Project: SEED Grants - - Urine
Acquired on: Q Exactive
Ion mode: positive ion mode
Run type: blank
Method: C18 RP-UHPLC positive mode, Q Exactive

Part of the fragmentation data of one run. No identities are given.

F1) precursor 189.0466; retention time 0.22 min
189.0467:1.2%, 179.0623:11.9%, 170.0411:1.5%, 166.0366:2.4%, 165.0356:27.3%, 161.0518:20.2%, 148.0259:7.7%, 147.0249:100.0%, 138.0417:1.2%, 137.0406:18.9%, 136.0567:2.7%, 129.0542:1.2%, 129.0143:6.3%, 126.9655:2.0%, 120.0310:1.9%, 119.0301:33.5%, 118.0460:6.8%, 101.0195:3.8%

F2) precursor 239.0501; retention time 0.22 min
198.0294:4.2%, 197.0285:54.2%, 180.0632:4.0%, 180.0190:3.5%, 179.0623:52.1%, 179.0180:42.3%, 177.9671:2.4%, 165.1021:3.2%, 162.0528:7.2%, 161.0519:100.0%, 155.0067:16.7%, 143.0411:8.1%, 136.9961:14.9%, 136.0570:1.9%, 119.0300:3.3%, 118.9849:1.6%, 118.0461:5.5%, 70.0653:3.6%

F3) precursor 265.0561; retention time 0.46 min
210.0041:4.9%, 205.0242:13.4%, 195.9778:3.6%, 181.0133:11.7%, 177.9676:9.5%, 163.0025:100.0%, 151.0749:5.9%, 144.9919:34.4%, 135.0076:8.7%, 130.0499:16.7%, 116.9973:6.8%, 102.9703:4.2%, 101.9863:3.5%, 98.9866:5.4%, 91.0540:3.5%, 84.9596:14.7%, 84.0445:3.7%, 61.0400:9.5%

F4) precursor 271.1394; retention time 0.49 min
217.1950:4.3%, 211.1075:100.0%, 208.0416:6.3%, 207.8985:3.9%, 200.9185:4.6%, 182.0963:45.5%, 182.0268:18.9%, 168.9462:5.3%, 140.0168:26.2%, 114.0670:3.6%, 109.1007:3.7%, 86.0599:3.9%, 81.0700:4.8%, 81.0337:4.0%, 70.0655:3.9%, 67.0545:4.3%, 61.0400:7.4%, 57.0704:3.9%

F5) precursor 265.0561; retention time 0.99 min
205.0243:15.0%, 181.0131:14.6%, 177.9671:9.1%, 177.0301:1.7%, 163.0025:100.0%, 151.0752:8.2%, 144.9918:36.4%, 135.0079:5.5%, 130.0498:15.8%, 119.9966:1.7%, 116.9967:7.4%, 102.9702:4.1%, 101.9860:4.1%, 98.9862:8.2%, 84.9597:18.2%, 84.0444:1.7%, 83.0217:3.7%, 61.0400:6.2%

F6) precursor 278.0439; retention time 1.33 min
255.0357:4.3%, 254.0334:94.7%, 236.0225:39.5%, 228.0543:22.2%, 210.0438:100.0%, 192.0331:31.7%, 135.0076:6.3%, 116.9965:5.5%, 91.0536:4.7%, 61.0401:6.0%, 56.9652:4.9%

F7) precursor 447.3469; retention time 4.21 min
149.0596:100.0%, 122.7038:6.3%, 87.2079:6.1%, 67.6656:6.6%, 59.3808:5.5%, 55.5384:6.2%, 50.7569:5.1%

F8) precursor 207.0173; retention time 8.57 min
190.0976:3.3%, 184.0014:15.8%, 167.0564:6.0%, 166.0971:3.6%, 165.9913:8.6%, 165.1137:11.7%, 156.9905:9.4%, 149.0713:2.6%, 148.0870:4.5%, 147.0798:1.5%, 138.9804:4.9%, 133.9745:47.6%, 124.0868:1.6%, 120.0805:3.5%, 116.9723:5.9%, 115.9640:100.0%, 84.9596:5.2%, 83.0603:1.6%

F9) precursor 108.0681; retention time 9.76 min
108.0683:100.0%, 81.0573:10.2%, 74.8896:7.2%, 68.0500:16.1%, 67.0420:11.8%, 66.0342:12.6%, 50.9106:7.4%

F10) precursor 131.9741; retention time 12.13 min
131.9740:15.4%, 117.9593:10.5%, 115.9638:25.5%, 114.9662:5.3%, 113.9635:33.3%, 99.0130:5.0%, 98.0071:18.5%, 97.0094:41.3%, 90.9475:10.4%, 89.0018:45.6%, 88.0041:100.0%, 87.0040:29.6%, 86.0180:8.9%, 77.0129:44.7%, 72.9373:30.6%, 68.0077:16.9%, 61.0400:7.9%, 56.9652:10.1%

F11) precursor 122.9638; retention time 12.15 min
97.0284:1.5%, 88.0231:48.4%, 79.0179:100.0%, 70.0128:14.6%, 61.0400:1.0%, 61.0076:1.0%, 56.9652:31.1%

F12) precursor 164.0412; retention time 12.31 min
164.0412:38.2%, 141.0249:100.0%, 140.9721:9.1%, 140.0296:5.5%, 139.9819:15.4%, 139.0291:5.9%, 135.0074:20.3%, 131.9741:7.0%, 120.9810:6.1%, 119.9750:12.6%, 118.9675:11.5%, 116.9969:11.9%, 116.9661:11.1%, 113.9636:15.1%, 102.9701:12.8%, 98.9865:7.0%, 84.9597:50.1%, 61.0399:7.1%
